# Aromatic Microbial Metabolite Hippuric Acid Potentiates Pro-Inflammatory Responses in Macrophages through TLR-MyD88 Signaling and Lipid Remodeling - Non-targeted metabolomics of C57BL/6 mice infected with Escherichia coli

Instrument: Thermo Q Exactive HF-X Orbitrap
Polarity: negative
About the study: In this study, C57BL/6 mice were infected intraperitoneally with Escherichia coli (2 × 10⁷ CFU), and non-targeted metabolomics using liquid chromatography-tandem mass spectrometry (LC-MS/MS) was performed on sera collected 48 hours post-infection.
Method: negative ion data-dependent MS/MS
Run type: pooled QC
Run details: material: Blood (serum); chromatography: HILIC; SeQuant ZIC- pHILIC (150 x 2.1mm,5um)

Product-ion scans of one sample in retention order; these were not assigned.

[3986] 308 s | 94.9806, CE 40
ABUNDANT: m/z 77.9696

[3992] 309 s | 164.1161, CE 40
ABUNDANT: m/z 72.0091 / 147.0452
LESS ABUNDANT: m/z 103.0553
LOW ABUNDANCE: m/z 91.0552 / 164.1154

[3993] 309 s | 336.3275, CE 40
ABUNDANT: m/z 124.9912 / 336.3276
LESS ABUNDANT: m/z 100.9336 / 115.9208 / 116.9288 / 274.8827 / 318.8875
LOW ABUNDANCE: m/z 114.0016 / 186.0604

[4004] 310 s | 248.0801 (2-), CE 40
ABUNDANT: m/z 184.0018 / 248.0806
LESS ABUNDANT: m/z 151.0401 / 184.5053
LOW ABUNDANCE: m/z 61.5903 / 70.9810 / 79.9575 / 104.1849 / 176.9942 / 389.3358

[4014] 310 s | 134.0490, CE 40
ABUNDANT: m/z 134.0484
LESS ABUNDANT: m/z 50.8731 / 61.8349 / 70.3471 / 72.3000 / 78.6783 / 82.3217 / 112.5917

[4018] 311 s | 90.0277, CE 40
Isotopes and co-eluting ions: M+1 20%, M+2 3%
ABUNDANT: m/z 90.0277
LOW ABUNDANCE: m/z 53.2186 / 65.7868 / 82.9801

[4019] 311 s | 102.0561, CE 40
ABUNDANT: m/z 73.0294 / 102.0562

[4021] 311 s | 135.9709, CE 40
ABUNDANT: m/z 109.9420 / 135.9710
LESS ABUNDANT: m/z 93.0289

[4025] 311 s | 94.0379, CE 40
ABUNDANT: m/z 94.0379
LESS ABUNDANT: m/z 76.9701
LOW ABUNDANCE: m/z 66.0348 / 90.0442

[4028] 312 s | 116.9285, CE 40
ABUNDANT: m/z 100.9259

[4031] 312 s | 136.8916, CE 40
ABUNDANT: m/z 136.8918
LOW ABUNDANCE: m/z 65.0013 / 71.0136 / 88.8985 / 97.9198 / 99.9254 / 117.0165

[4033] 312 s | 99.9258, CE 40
ABUNDANT: m/z 99.9258
LOW ABUNDANCE: m/z 52.6116 / 70.9433 / 97.4056

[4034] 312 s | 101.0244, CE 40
ABUNDANT: m/z 56.9954

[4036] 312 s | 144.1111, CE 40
ABUNDANT: m/z 82.0296 / 99.9259 / 142.0690 / 144.1111

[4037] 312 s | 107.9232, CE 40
ABUNDANT: m/z 99.9259
LOW ABUNDANCE: m/z 100.9267

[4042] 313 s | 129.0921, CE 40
ABUNDANT: m/z 129.0923
LESS ABUNDANT: m/z 53.1891 / 55.6224 / 59.1512 / 62.0729 / 68.6233

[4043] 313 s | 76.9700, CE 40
ABUNDANT: m/z 76.9700
LOW ABUNDANCE: m/z 59.9672 / 59.9851

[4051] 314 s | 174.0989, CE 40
ABUNDANT: m/z 75.0128 / 156.0755 / 174.0990
LESS ABUNDANT: m/z 111.0820
LOW ABUNDANCE: m/z 98.0787

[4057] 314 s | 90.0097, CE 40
ABUNDANT: m/z 90.0098
LOW ABUNDANCE: m/z 50.5546 / 52.4815 / 59.2451 / 72.0173

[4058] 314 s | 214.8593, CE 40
ABUNDANT: m/z 197.8569 / 214.8594
LESS ABUNDANT: m/z 114.9339 / 116.9286 / 126.9303
LOW ABUNDANCE: m/z 76.9310 / 76.9392

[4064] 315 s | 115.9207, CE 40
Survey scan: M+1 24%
ABUNDANT: m/z 99.9258 / 115.9207
LOW ABUNDANCE: m/z 74.0246

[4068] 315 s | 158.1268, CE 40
ABUNDANT: m/z 158.1270
LESS ABUNDANT: m/z 115.9443
LOW ABUNDANCE: m/z 79.0686 / 100.9522 / 125.9287 / 141.8911

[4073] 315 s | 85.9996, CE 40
ABUNDANT: m/z 85.9996
LOW ABUNDANCE: m/z 60.6648 / 63.5195 / 64.2726 / 65.5806 / 75.6512 / 78.6865 / 82.6846

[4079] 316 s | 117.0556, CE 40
ABUNDANT: m/z 99.9258

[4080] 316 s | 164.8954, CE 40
ABUNDANT: m/z 148.0486
LESS ABUNDANT: m/z 72.0091 / 104.0586 / 149.0095 / 164.8956
LOW ABUNDANCE: m/z 73.0125 / 121.0293 / 147.0453

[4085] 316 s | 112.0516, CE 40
ABUNDANT: m/z 112.0517
LOW ABUNDANCE: m/z 63.8550 / 68.0014

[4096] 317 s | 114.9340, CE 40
ABUNDANT: m/z 114.9341
LESS ABUNDANT: m/z 97.9313
LOW ABUNDANCE: m/z 85.8749

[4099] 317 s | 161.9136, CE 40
ABUNDANT: m/z 115.9207
LESS ABUNDANT: m/z 161.9137

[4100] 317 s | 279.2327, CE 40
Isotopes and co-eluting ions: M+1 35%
ABUNDANT: m/z 279.2334
LESS ABUNDANT: m/z 96.9603 / 124.0075 / 128.0353
LOW ABUNDANCE: m/z 50.0406 / 69.9164 / 102.0448

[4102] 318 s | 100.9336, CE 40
ABUNDANT: m/z 101.0608
LESS ABUNDANT: m/z 99.9256 / 100.9258 / 100.9336
LOW ABUNDANCE: m/z 100.9597 / 101.0243
